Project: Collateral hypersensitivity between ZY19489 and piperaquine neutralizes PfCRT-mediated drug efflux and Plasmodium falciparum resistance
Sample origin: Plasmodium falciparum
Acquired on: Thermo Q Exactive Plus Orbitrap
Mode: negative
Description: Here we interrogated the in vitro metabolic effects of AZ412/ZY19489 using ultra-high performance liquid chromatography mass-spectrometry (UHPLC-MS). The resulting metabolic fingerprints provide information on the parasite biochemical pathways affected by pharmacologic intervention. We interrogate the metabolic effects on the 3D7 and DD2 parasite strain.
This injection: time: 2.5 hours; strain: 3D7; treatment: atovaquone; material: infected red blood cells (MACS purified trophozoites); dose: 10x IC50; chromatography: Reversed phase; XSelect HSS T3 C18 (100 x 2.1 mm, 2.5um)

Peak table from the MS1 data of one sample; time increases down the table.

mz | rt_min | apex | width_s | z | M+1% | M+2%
439.283 | 17.67 | 1.6e5 | 5 | 1 | 23 | -
457.403 | 17.67 | 6.5e4 | 10 | 1 | 29 | -
422.304 | 17.68 | 1.4e5 | 5 | 1 | 25 | -
276.030 | 17.70 | 1.3e5 | 3 | - | - | -
296.188 | 17.73 | 4.9e5 | 6 | 1 | 17 | -
266.214 | 17.73 | 1.0e5 | 6 | 1 | 17 | -
331.266 | 17.73 | 8.4e4 | 6 | - | - | -
428.315 | 17.73 | 7.8e4 | 8 | 1 | 24 | -
332.263 | 17.74 | 3.5e5 | 6 | 1 | 18 | -
260.151 | 17.74 | 2.7e5 | 6 | 1 | 13 | -
356.209 | 17.74 | 2.2e5 | 7 | 1 | 18 | -
376.270 | 17.74 | 1.2e5 | 6 | - | - | -
366.233 | 17.74 | 7.1e4 | 6 | 1 | 15 | -
352.248 | 17.74 | 6.3e4 | 6 | - | - | -
375.273 | 17.74 | 5.6e4 | 6 | - | - | -
328.251 | 17.75 | 1.5e5 | 7 | 1 | 20 | -
260.188 | 17.75 | 7.6e4 | 15 | - | - | -
551.062 | 17.76 | 9.9e4 | 4 | 1 | 23 | 73
279.020 | 17.76 | 8.1e4 | 6 | - | - | -
261.135 | 17.77 | 3.5e5 | 6 | 1 | 13 | -
282.136 | 17.77 | 9.4e4 | 6 | 1 | 17 | -
314.199 | 17.78 | 2.2e5 | 7 | 1 | 18 | -
530.175 | 17.78 | 1.8e5 | 4 | 1 | 24 | 33
282.245 | 17.79 | 2.0e5 | 6 | 1 | 20 | -
270.136 | 17.79 | 1.1e5 | 8 | - | - | -
368.151 | 17.79 | 7.4e4 | 5 | - | - | -
367.155 | 17.80 | 5.5e4 | 5 | - | - | -
338.271 | 17.81 | 1.5e5 | 7 | 1 | 22 | -
294.133 | 17.81 | 1.1e5 | 11 | - | - | -
441.335 | 17.82 | 3.7e5 | 7 | 1 | 24 | -
278.117 | 17.82 | 1.5e5 | 6 | 1 | 12 | 31
372.904 | 17.82 | 9.2e4 | 147 | - | - | -
453.313 | 17.82 | 6.6e4 | 6 | 1 | 39 | -
276.055 | 17.82 | 6.2e4 | 31 | - | - | -
288.163 | 17.83 | 3.1e5 | 7 | - | - | -
439.283 | 17.83 | 2.6e5 | 6 | 1 | 26 | -
385.272 | 17.83 | 2.1e5 | 8 | 1 | 20 | -
523.341 | 17.83 | 1.0e5 | 6 | 1 | 29 | -
358.170 | 17.83 | 8.4e4 | 7 | - | - | -
415.194 | 17.83 | 8.3e4 | 9 | - | - | -
256.120 | 17.83 | 7.9e4 | 6 | - | - | -
511.340 | 17.83 | 7.4e4 | 6 | - | - | -
416.190 | 17.83 | 7.3e4 | 9 | 1 | 29 | 30
287.167 | 17.83 | 6.4e4 | 7 | - | - | -
467.278 | 17.83 | 5.6e4 | 5 | - | - | -
322.134 | 17.84 | 5.0e5 | 8 | 1 | 14 | 4
610.320 | 17.84 | 3.3e5 | 5 | - | - | -
400.235 | 17.84 | 1.2e5 | 8 | - | - | -
262.122 | 17.84 | 1.1e5 | 6 | 1 | 17 | 35
332.162 | 17.84 | 9.0e4 | 5 | 1 | 37 | -
374.178 | 17.84 | 7.1e4 | 6 | - | - | -
332.160 | 17.84 | 6.1e4 | 5 | - | - | -
456.345 | 17.84 | 5.9e4 | 7 | 1 | 30 | -
360.163 | 17.85 | 5.5e5 | 7 | 1 | 12 | 4
424.093 | 17.85 | 4.1e5 | 8 | 1 | 16 | -
359.166 | 17.85 | 3.7e5 | 7 | 1 | 12 | 18
611.316 | 17.85 | 2.9e5 | 5 | 1 | 28 | 7
346.186 | 17.85 | 2.5e5 | 8 | 1 | 15 | -
473.325 | 17.85 | 2.0e5 | 7 | 1 | 26 | -
413.303 | 17.85 | 1.7e5 | 7 | - | - | -
386.256 | 17.85 | 1.6e5 | 8 | 1 | 27 | -
566.456 | 17.85 | 1.6e5 | 7 | 1 | 39 | -
459.309 | 17.85 | 1.2e5 | 7 | 1 | 25 | -
609.324 | 17.85 | 1.2e5 | 5 | - | - | -
567.309 | 17.85 | 1.1e5 | 5 | 1 | 39 | -
290.159 | 17.85 | 1.0e5 | 6 | - | - | -
401.178 | 17.85 | 8.3e4 | 10 | - | - | -
466.330 | 17.85 | 8.2e4 | 6 | 1 | 29 | -
454.329 | 17.85 | 7.6e4 | 7 | 1 | 26 | -
413.311 | 17.85 | 7.2e4 | 7 | - | - | -
462.298 | 17.85 | 7.0e4 | 5 | - | - | -
324.123 | 17.85 | 6.9e4 | 6 | - | - | -
483.309 | 17.85 | 6.6e4 | 7 | - | - | -
612.656 | 17.85 | 6.2e4 | 7 | 2 | 62 | -
509.325 | 17.85 | 6.0e4 | 7 | - | - | -
373.182 | 17.85 | 5.9e4 | 7 | - | - | -
468.345 | 17.85 | 5.6e4 | 6 | - | - | -
510.393 | 17.85 | 5.5e4 | 6 | - | - | -
262.039 | 17.86 | 4.4e5 | 12 | - | - | -
330.178 | 17.86 | 4.2e5 | 9 | - | - | -
404.170 | 17.86 | 2.6e5 | 8 | 1 | 14 | -
403.173 | 17.86 | 2.4e5 | 8 | - | - | -
525.356 | 17.86 | 2.0e5 | 6 | 1 | 28 | -
439.320 | 17.86 | 1.8e5 | 9 | 1 | 26 | -
366.141 | 17.86 | 1.4e5 | 8 | - | - | -
345.190 | 17.86 | 1.3e5 | 8 | - | - | -
566.313 | 17.86 | 9.4e4 | 5 | - | - | -
467.314 | 17.86 | 7.2e4 | 7 | 1 | 28 | 17
452.315 | 17.86 | 6.6e4 | 5 | - | - | -
495.309 | 17.86 | 5.8e4 | 7 | - | - | -
527.408 | 17.87 | 1.6e5 | 5 | 1 | 30 | -
522.356 | 17.87 | 1.1e5 | 6 | 1 | 30 | -
441.299 | 17.87 | 5.9e4 | 14 | 1 | 25 | 25
257.151 | 17.87 | 5.8e4 | 7 | - | - | -
471.345 | 17.88 | 1.0e5 | 6 | 1 | 30 | -
402.175 | 17.88 | 8.7e4 | 10 | - | - | -
636.499 | 17.88 | 6.1e4 | 6 | 1 | 36 | -
253.156 | 17.89 | 4.1e5 | 2 | 1 | 18 | -
471.309 | 17.89 | 2.4e5 | 7 | 1 | 27 | -
263.035 | 17.90 | 3.1e5 | 85 | - | - | -
457.330 | 17.90 | 1.3e5 | 7 | 1 | 33 | -
469.366 | 17.90 | 5.7e4 | 9 | 1 | 26 | -
437.304 | 17.91 | 1.0e5 | 6 | 1 | 24 | -
260.046 | 17.91 | 1.0e5 | 104 | - | - | -
406.281 | 17.92 | 3.1e5 | 7 | 1 | 16 | -
405.284 | 17.92 | 1.6e5 | 7 | 1 | 17 | 32
423.288 | 17.92 | 1.4e5 | 9 | 1 | 19 | -
296.261 | 17.92 | 1.1e5 | 7 | 1 | 20 | -
275.076 | 17.93 | 6.6e4 | 6 | - | - | -
262.039 | 17.94 | 4.9e5 | 9 | - | - | -
261.043 | 17.94 | 3.2e5 | 64 | - | - | -
507.346 | 17.94 | 2.4e5 | 7 | 1 | 33 | -
370.223 | 17.94 | 1.7e5 | 6 | 1 | 15 | -
326.216 | 17.94 | 8.3e4 | 7 | 1 | 18 | -
369.227 | 17.94 | 7.9e4 | 6 | - | - | -
306.193 | 17.95 | 1.4e5 | 16 | 1 | 17 | -
398.033 | 17.95 | 9.4e4 | 6 | - | - | -
321.155 | 17.96 | 1.4e5 | 6 | 1 | 12 | -
499.305 | 17.97 | 5.3e5 | 6 | 1 | 26 | 4
316.170 | 17.97 | 9.8e4 | 8 | - | - | -
273.191 | 17.97 | 8.0e4 | 10 | - | - | -
488.289 | 17.97 | 5.9e4 | 5 | 1 | 22 | -
385.309 | 17.98 | 4.0e5 | 10 | 1 | 25 | -
335.218 | 17.98 | 9.1e4 | 8 | - | - | -
284.152 | 17.98 | 8.0e4 | 15 | 1 | 14 | -
335.148 | 17.98 | 7.6e4 | 7 | - | - | -
264.162 | 17.99 | 2.4e5 | 7 | 1 | 15 | -
324.183 | 17.99 | 1.8e5 | 7 | 1 | 17 | -
318.156 | 17.99 | 1.0e5 | 8 | 1 | 15 | 63
282.173 | 18.01 | 3.7e5 | 20 | 1 | 17 | -
293.141 | 18.03 | 1.4e5 | 7 | 1 | 17 | -
509.362 | 18.03 | 7.7e4 | 6 | 1 | 29 | -
342.230 | 18.05 | 3.9e5 | 10 | 1 | 19 | -
340.251 | 18.05 | 6.0e4 | 6 | 1 | 23 | -
318.186 | 18.06 | 9.3e4 | 6 | 1 | 25 | 33
310.240 | 18.06 | 6.4e4 | 7 | 1 | 18 | -
345.277 | 18.07 | 1.3e5 | 8 | - | - | -
299.272 | 18.08 | 2.5e5 | 9 | 1 | 19 | -
282.245 | 18.09 | 1.2e5 | 7 | 1 | 19 | -
319.217 | 18.11 | 7.3e4 | 10 | - | - | -
404.288 | 18.11 | 5.8e4 | 6 | - | - | -
405.284 | 18.12 | 5.0e5 | 5 | - | - | -
260.151 | 18.12 | 1.1e5 | 10 | - | - | -
328.287 | 18.12 | 7.5e4 | 8 | 1 | 23 | -
382.259 | 18.12 | 6.5e4 | 5 | - | - | -
351.267 | 18.13 | 4.5e5 | 7 | 1 | 22 | -
329.246 | 18.14 | 1.1e5 | 12 | - | - | -
362.273 | 18.14 | 6.5e4 | 6 | - | - | -
351.035 | 18.14 | 5.5e4 | 5 | - | - | -
266.177 | 18.15 | 5.6e5 | 7 | 1 | 17 | -
360.241 | 18.15 | 6.8e4 | 17 | - | - | -
316.178 | 18.16 | 3.5e5 | 6 | 1 | 19 | -
517.424 | 18.16 | 9.7e4 | 5 | 1 | 28 | -
320.158 | 18.16 | 6.4e4 | 5 | - | - | -
252.198 | 18.16 | 6.0e4 | 7 | - | - | -
584.539 | 18.16 | 5.8e4 | 5 | - | - | -
318.142 | 18.16 | 5.6e4 | 5 | - | - | -
301.214 | 18.17 | 2.2e5 | 8 | 1 | 16 | -
404.228 | 18.17 | 2.2e5 | 6 | 1 | 16 | -
353.050 | 18.17 | 1.7e5 | 5 | 1 | 20 | -
511.413 | 18.17 | 1.7e5 | 6 | 1 | 32 | -
254.177 | 18.17 | 1.4e5 | 9 | 1 | 16 | -
404.301 | 18.17 | 1.4e5 | 7 | 1 | 18 | -
321.154 | 18.17 | 1.4e5 | 5 | - | - | -
319.139 | 18.17 | 1.3e5 | 5 | - | - | -
542.455 | 18.17 | 1.0e5 | 5 | 1 | 30 | -
568.508 | 18.17 | 9.8e4 | 5 | 1 | 37 | -
541.424 | 18.17 | 9.2e4 | 4 | 1 | 36 | -
344.282 | 18.17 | 8.8e4 | 6 | - | - | -
460.289 | 18.17 | 6.8e4 | 6 | - | - | -
601.187 | 18.17 | 6.6e4 | 8 | - | - | -
459.293 | 18.17 | 6.5e4 | 8 | - | - | -
418.278 | 18.17 | 6.1e4 | 6 | - | - | -
529.424 | 18.17 | 5.9e4 | 8 | - | - | -
285.255 | 18.17 | 5.9e4 | 6 | - | - | -
366.264 | 18.18 | 5.1e5 | 8 | 1 | 19 | -
317.209 | 18.18 | 2.7e5 | 7 | 1 | 17 | -
443.387 | 18.18 | 2.2e5 | 6 | 1 | 28 | -
339.183 | 18.18 | 2.1e5 | 5 | 1 | 19 | -
591.510 | 18.18 | 1.4e5 | 5 | 1 | 42 | -
399.204 | 18.18 | 1.1e5 | 5 | - | - | -
403.232 | 18.18 | 1.0e5 | 6 | - | - | -
482.207 | 18.18 | 9.2e4 | 6 | - | - | -
352.248 | 18.18 | 8.6e4 | 9 | - | - | -
543.440 | 18.18 | 8.5e4 | 5 | 1 | 32 | -
330.266 | 18.18 | 7.8e4 | 7 | - | - | -
527.408 | 18.18 | 6.7e4 | 8 | 1 | 29 | -
304.177 | 18.18 | 6.6e4 | 10 | - | - | -
320.237 | 18.18 | 6.3e4 | 6 | - | - | -
432.221 | 18.18 | 6.3e4 | 6 | - | - | -
527.445 | 18.19 | 2.8e5 | 5 | 1 | 30 | -
285.259 | 18.19 | 1.6e5 | 5 | - | - | -
257.188 | 18.19 | 1.4e5 | 9 | 1 | 15 | -
388.293 | 18.19 | 1.4e5 | 7 | - | - | -
270.209 | 18.19 | 1.3e5 | 9 | - | - | -
514.460 | 18.19 | 1.1e5 | 5 | 1 | 34 | -
541.351 | 18.19 | 1.0e5 | 5 | 1 | 28 | -
653.561 | 18.19 | 8.9e4 | 6 | 1 | 42 | -
403.305 | 18.19 | 6.6e4 | 6 | - | - | -
399.288 | 18.19 | 5.5e4 | 7 | - | - | -
348.202 | 18.20 | 5.6e5 | 6 | 1 | 14 | -
347.169 | 18.20 | 2.9e5 | 7 | 1 | 12 | 26
347.205 | 18.20 | 2.7e5 | 5 | 1 | 14 | 30
485.325 | 18.20 | 1.7e5 | 5 | 1 | 26 | -
278.154 | 18.20 | 1.1e5 | 6 | - | - | -
485.361 | 18.20 | 1.1e5 | 5 | - | - | -
318.193 | 18.20 | 9.9e4 | 8 | 1 | 21 | -
541.388 | 18.20 | 8.7e4 | 4 | 1 | 31 | -
255.125 | 18.20 | 6.1e4 | 7 | - | - | -
289.214 | 18.21 | 3.0e5 | 8 | 1 | 15 | -
338.272 | 18.21 | 7.5e4 | 10 | - | - | -
466.294 | 18.22 | 2.1e5 | 5 | 1 | 26 | -
471.346 | 18.22 | 1.8e5 | 5 | 1 | 25 | -
466.330 | 18.22 | 1.6e5 | 5 | 1 | 30 | -
508.414 | 18.22 | 9.5e4 | 5 | - | - | -
284.295 | 18.22 | 8.2e4 | 6 | - | - | -
553.460 | 18.22 | 5.6e4 | 5 | - | - | -
346.283 | 18.23 | 8.9e4 | 5 | - | - | -
274.167 | 18.24 | 5.2e5 | 7 | 1 | 14 | -
268.193 | 18.24 | 1.9e5 | 7 | 1 | 17 | -
264.138 | 18.24 | 1.5e5 | 5 | 1 | 14 | 31
447.299 | 18.24 | 1.3e5 | 5 | 1 | 25 | -
259.123 | 18.24 | 1.2e5 | 4 | - | - | -
612.656 | 18.24 | 7.4e4 | 7 | 2 | 62 | -
314.271 | 18.24 | 5.8e4 | 10 | - | - | -
342.172 | 18.24 | 5.7e4 | 7 | - | - | -
497.434 | 18.25 | 1.3e5 | 9 | 1 | 32 | -
398.178 | 18.25 | 9.4e4 | 5 | - | - | -
399.175 | 18.25 | 9.1e4 | 6 | - | - | -
312.183 | 18.26 | 4.4e5 | 7 | 1 | 18 | -
565.461 | 18.26 | 1.6e5 | 6 | 1 | 39 | -
383.257 | 18.26 | 7.6e4 | 7 | - | - | -
316.170 | 18.27 | 1.6e5 | 4 | 1 | 15 | 30
297.183 | 18.27 | 8.9e4 | 11 | - | - | -
453.444 | 18.28 | 1.1e5 | 6 | 1 | 33 | -
334.186 | 18.28 | 5.7e4 | 4 | - | - | -
279.144 | 18.29 | 8.3e4 | 4 | - | - | -
533.395 | 18.29 | 7.7e4 | 9 | - | - | -
439.320 | 18.31 | 2.2e5 | 6 | 1 | 27 | -
468.309 | 18.32 | 2.8e5 | 5 | 1 | 27 | -
404.170 | 18.32 | 2.0e5 | 9 | - | - | -
403.174 | 18.32 | 1.9e5 | 9 | 1 | 12 | -
400.272 | 18.32 | 1.9e5 | 5 | 1 | 20 | -
298.944 | 18.32 | 1.8e5 | 4 | - | - | -
526.388 | 18.32 | 1.6e5 | 8 | 1 | 31 | -
539.336 | 18.32 | 1.0e5 | 8 | 1 | 35 | -
358.170 | 18.32 | 8.7e4 | 7 | - | - | -
527.372 | 18.32 | 7.1e4 | 9 | - | - | -
402.177 | 18.32 | 6.6e4 | 8 | - | - | -
459.309 | 18.32 | 6.3e4 | 16 | - | - | -
360.163 | 18.33 | 5.2e5 | 7 | - | - | -
424.093 | 18.33 | 4.7e5 | 8 | - | - | -
525.356 | 18.33 | 4.4e5 | 6 | 1 | 26 | -
610.320 | 18.33 | 3.7e5 | 6 | - | - | -
611.316 | 18.33 | 3.4e5 | 6 | 1 | 35 | -
284.152 | 18.33 | 2.3e5 | 6 | 1 | 17 | -
457.330 | 18.33 | 1.9e5 | 6 | 1 | 27 | -
469.293 | 18.33 | 1.8e5 | 7 | 1 | 28 | -
609.324 | 18.33 | 1.4e5 | 6 | - | - | -
439.284 | 18.33 | 9.2e4 | 8 | 1 | 32 | -
454.329 | 18.33 | 7.5e4 | 8 | - | - | -
452.315 | 18.33 | 5.9e4 | 8 | - | - | -
436.222 | 18.33 | 5.5e4 | 7 | - | - | -
480.346 | 18.34 | 5.1e5 | 5 | 1 | 30 | -
374.179 | 18.34 | 1.1e5 | 8 | - | - | -
566.313 | 18.34 | 1.0e5 | 5 | - | - | -
513.283 | 18.34 | 9.6e4 | 5 | 1 | 24 | -
497.361 | 18.34 | 9.5e4 | 15 | 1 | 30 | -
400.236 | 18.34 | 9.2e4 | 14 | 1 | 22 | -
724.416 | 18.34 | 8.6e4 | 6 | 1 | 50 | -
436.320 | 18.34 | 7.7e4 | 6 | - | - | -
326.071 | 18.34 | 6.6e4 | 5 | - | - | -
481.293 | 18.34 | 6.1e4 | 6 | - | - | -
761.620 | 18.34 | 5.5e4 | 5 | 1 | 50 | -
386.256 | 18.35 | 1.7e5 | 8 | - | - | -
499.304 | 18.35 | 1.5e5 | 8 | 1 | 27 | -
567.309 | 18.35 | 1.5e5 | 5 | 1 | 36 | 44
511.340 | 18.35 | 1.4e5 | 7 | 1 | 25 | -
413.307 | 18.35 | 1.1e5 | 6 | - | - | -
497.325 | 18.35 | 9.8e4 | 7 | 1 | 25 | -
541.351 | 18.35 | 8.3e4 | 9 | 1 | 37 | -
449.305 | 18.35 | 8.1e4 | 5 | - | - | -
284.105 | 18.35 | 7.9e4 | 9 | - | - | -
256.229 | 18.35 | 7.6e4 | 10 | - | - | -
454.316 | 18.35 | 7.1e4 | 5 | - | - | -
261.171 | 18.35 | 6.3e4 | 9 | - | - | -
441.299 | 18.35 | 5.8e4 | 26 | - | - | -
453.560 | 18.35 | 5.5e4 | 5 | - | - | -
443.315 | 18.36 | 4.3e5 | 5 | 1 | 27 | -
359.167 | 18.36 | 3.9e5 | 8 | - | - | -
322.134 | 18.36 | 2.3e5 | 9 | - | - | -
540.367 | 18.36 | 2.0e5 | 6 | 1 | 34 | -
485.342 | 18.36 | 1.4e5 | 6 | 1 | 30 | -
262.122 | 18.36 | 1.4e5 | 8 | 1 | 18 | 32
366.141 | 18.36 | 1.2e5 | 9 | - | - | -
493.330 | 18.36 | 1.1e5 | 8 | - | - | -
324.123 | 18.36 | 9.3e4 | 6 | - | - | -
553.351 | 18.36 | 8.7e4 | 6 | - | - | -
373.182 | 18.36 | 8.0e4 | 6 | - | - | -
566.456 | 18.36 | 7.3e4 | 11 | 1 | 37 | -
252.125 | 18.36 | 6.0e4 | 11 | - | - | -
512.336 | 18.36 | 5.5e4 | 5 | - | - | -
434.304 | 18.36 | 4.7e5 | 6 | 1 | 23 | -
471.309 | 18.36 | 4.2e5 | 6 | 1 | 29 | -
330.178 | 18.36 | 3.4e5 | 13 | - | - | -
470.325 | 18.36 | 2.6e5 | 7 | 1 | 20 | -
485.325 | 18.36 | 2.1e5 | 5 | - | - | -
473.325 | 18.36 | 1.8e5 | 8 | 1 | 24 | -
524.372 | 18.36 | 1.6e5 | 8 | - | - | -
484.340 | 18.36 | 1.2e5 | 8 | - | - | -
529.350 | 18.36 | 1.2e5 | 7 | 1 | 27 | -
538.351 | 18.36 | 1.1e5 | 5 | 1 | 23 | -
482.362 | 18.36 | 1.1e5 | 6 | 1 | 31 | -
537.356 | 18.36 | 9.7e4 | 11 | - | - | -
399.361 | 18.36 | 9.5e4 | 7 | - | - | -
425.096 | 18.36 | 7.4e4 | 8 | - | - | -
483.309 | 18.36 | 7.3e4 | 8 | - | - | -
361.166 | 18.36 | 6.7e4 | 8 | - | - | -
416.190 | 18.36 | 6.6e4 | 10 | 1 | 44 | 52
580.435 | 18.36 | 6.2e4 | 9 | 1 | 41 | -
415.211 | 18.36 | 5.8e4 | 8 | - | - | -
510.356 | 18.36 | 5.6e4 | 7 | - | - | -
274.167 | 18.37 | 5.0e5 | 8 | - | - | -
452.268 | 18.37 | 3.5e5 | 5 | 1 | 19 | -
451.320 | 18.37 | 1.8e5 | 5 | 1 | 25 | -
495.346 | 18.39 | 2.0e5 | 8 | 1 | 26 | -
510.393 | 18.39 | 9.4e4 | 9 | 1 | 36 | -
523.341 | 18.40 | 3.8e5 | 11 | 1 | 33 | -
303.194 | 18.40 | 1.2e5 | 8 | - | - | -
364.197 | 18.40 | 8.3e4 | 5 | - | - | -
275.171 | 18.40 | 7.2e4 | 8 | - | - | -
512.372 | 18.40 | 7.2e4 | 10 | 1 | 28 | -
415.194 | 18.40 | 5.7e4 | 11 | - | - | -
338.271 | 18.41 | 3.0e5 | 6 | 1 | 19 | -
255.172 | 18.41 | 1.2e5 | 8 | - | - | -
489.296 | 18.41 | 1.2e5 | 4 | 1 | 29 | -
538.388 | 18.41 | 8.7e4 | 8 | 1 | 32 | -
309.152 | 18.41 | 8.5e4 | 13 | - | - | -
555.331 | 18.41 | 7.0e4 | 5 | - | - | -
413.303 | 18.41 | 6.2e4 | 7 | - | - | -
555.367 | 18.41 | 6.2e4 | 7 | - | - | -
364.161 | 18.41 | 5.5e4 | 5 | - | - | -
481.330 | 18.42 | 1.9e5 | 5 | 1 | 24 | -
483.346 | 18.43 | 1.3e5 | 5 | 1 | 26 | -
336.150 | 18.43 | 6.6e4 | 5 | - | - | -
430.205 | 18.43 | 6.6e4 | 5 | - | - | -
429.209 | 18.43 | 5.6e4 | 5 | - | - | -
345.190 | 18.44 | 5.2e5 | 6 | 1 | 13 | 29
402.213 | 18.44 | 4.1e5 | 5 | 1 | 17 | -
401.217 | 18.44 | 2.0e5 | 5 | 1 | 17 | 36
593.383 | 18.44 | 1.4e5 | 5 | 1 | 34 | -
322.165 | 18.44 | 1.0e5 | 5 | - | - | -
344.194 | 18.44 | 5.9e4 | 5 | - | - | -
539.372 | 18.44 | 5.7e4 | 7 | - | - | -
295.204 | 18.45 | 2.2e5 | 7 | 1 | 18 | -
455.351 | 18.45 | 1.4e5 | 5 | 1 | 32 | -
260.188 | 18.45 | 7.4e4 | 8 | - | - | -
441.335 | 18.46 | 3.5e5 | 7 | 1 | 26 | -
328.287 | 18.46 | 1.5e5 | 7 | 1 | 23 | -
522.357 | 18.46 | 1.4e5 | 7 | 1 | 35 | -
331.180 | 18.46 | 1.3e5 | 5 | - | - | -
525.410 | 18.46 | 9.4e4 | 5 | 1 | 30 | -
358.279 | 18.46 | 8.6e4 | 5 | - | - | -
356.282 | 18.46 | 5.6e4 | 5 | - | - | -
390.286 | 18.47 | 2.7e5 | 8 | - | - | -
453.445 | 18.47 | 1.3e5 | 10 | 1 | 30 | -
313.121 | 18.47 | 1.3e5 | 5 | - | - | -
252.198 | 18.47 | 1.0e5 | 7 | - | - | -
278.154 | 18.47 | 9.5e4 | 7 | - | - | -
250.159 | 18.47 | 9.5e4 | 4 | - | - | -
468.346 | 18.47 | 7.0e4 | 20 | - | - | -
271.167 | 18.47 | 6.3e4 | 7 | - | - | -
353.282 | 18.48 | 5.4e5 | 9 | 1 | 21 | -
481.311 | 18.48 | 2.4e5 | 6 | 1 | 26 | -
367.298 | 18.48 | 1.8e5 | 7 | 1 | 25 | -
389.289 | 18.48 | 1.3e5 | 8 | - | - | -
406.281 | 18.48 | 9.5e4 | 8 | - | - | -
452.315 | 18.48 | 8.6e4 | 6 | - | - | -
411.180 | 18.48 | 7.6e4 | 8 | - | - | -
306.185 | 18.48 | 7.4e4 | 6 | - | - | -
294.134 | 18.48 | 7.4e4 | 24 | - | - | -
264.138 | 18.48 | 7.0e4 | 7 | - | - | -
495.419 | 18.48 | 6.9e4 | 6 | - | - | -
321.196 | 18.48 | 6.1e4 | 5 | - | - | -
480.315 | 18.48 | 5.7e4 | 5 | - | - | -
468.310 | 18.50 | 2.7e5 | 5 | 1 | 27 | -
260.151 | 18.50 | 1.5e5 | 15 | - | - | -
286.240 | 18.50 | 1.4e5 | 12 | 1 | 18 | -
304.178 | 18.50 | 1.1e5 | 11 | - | - | -
285.183 | 18.50 | 1.1e5 | 13 | - | - | -
340.287 | 18.50 | 1.0e5 | 6 | - | - | -
314.162 | 18.50 | 6.3e4 | 9 | - | - | -
468.119 | 18.50 | 6.3e4 | 5 | 2 | 43 | -
277.170 | 18.50 | 6.3e4 | 6 | - | - | -
506.362 | 18.50 | 5.8e4 | 7 | - | - | -
412.176 | 18.50 | 5.7e4 | 7 | - | - | -
301.178 | 18.51 | 5.3e5 | 5 | 1 | 16 | -
354.267 | 18.51 | 1.7e5 | 5 | 1 | 23 | -
277.134 | 18.51 | 1.5e5 | 4 | - | - | -
313.178 | 18.51 | 8.2e4 | 5 | - | - | -
